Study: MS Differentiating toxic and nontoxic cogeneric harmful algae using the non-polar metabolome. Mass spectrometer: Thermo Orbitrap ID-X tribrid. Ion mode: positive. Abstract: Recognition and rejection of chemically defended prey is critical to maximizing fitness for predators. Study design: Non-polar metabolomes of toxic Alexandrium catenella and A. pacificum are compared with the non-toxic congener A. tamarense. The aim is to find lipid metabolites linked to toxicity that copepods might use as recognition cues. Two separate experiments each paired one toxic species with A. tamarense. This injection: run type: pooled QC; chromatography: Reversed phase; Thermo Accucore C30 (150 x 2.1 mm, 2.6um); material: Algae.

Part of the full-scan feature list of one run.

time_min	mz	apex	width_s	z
2.24	439.378	1.3e6	6	1
2.24	442.389	1.3e6	6	1
2.24	540.462	7.9e5	20	1
2.24	461.360	7.8e5	4	-
2.24	526.483	7.2e5	5	1
2.24	598.504	6.9e5	18	-
2.24	736.499	6.7e5	3	-
2.24	568.494	6.6e5	18	-
2.25	816.490	4.0e6	6	-
2.25	482.405	3.8e6	3	1
2.25	371.101	3.4e6	3	1
2.25	582.207	2.8e6	3	-
2.25	680.473	2.1e6	4	1
2.25	882.609	1.9e6	4	1
2.25	898.604	1.7e6	3	1
2.25	868.557	1.6e6	3	1
2.25	298.347	1.6e6	4	-
2.25	821.445	1.2e6	4	1
2.25	537.149	1.1e6	3	-
2.25	694.489	9.5e5	3	1
2.25	284.331	8.3e5	4	-
2.25	487.361	7.9e5	4	-
2.25	794.503	7.5e5	2	-
2.25	882.573	7.4e5	3	1
2.25	584.204	6.4e5	2	-
2.26	443.334	1.4e6	3	-
2.26	803.434	1.1e6	3	1
2.26	756.457	6.7e5	4	-
2.26	736.479	5.8e5	4	-
2.27	438.379	3.2e6	3	1
2.27	892.555	1.2e6	4	1
2.27	802.547	1.1e6	7	1
2.27	848.631	1.0e6	3	1
2.27	399.308	8.0e5	4	-
2.27	676.500	7.1e5	3	1
2.28	381.420	3.8e6	3	1
2.28	394.353	3.2e6	3	-
2.28	817.493	2.0e6	6	1
2.28	377.326	1.9e6	3	-
2.28	786.537	1.2e6	3	1
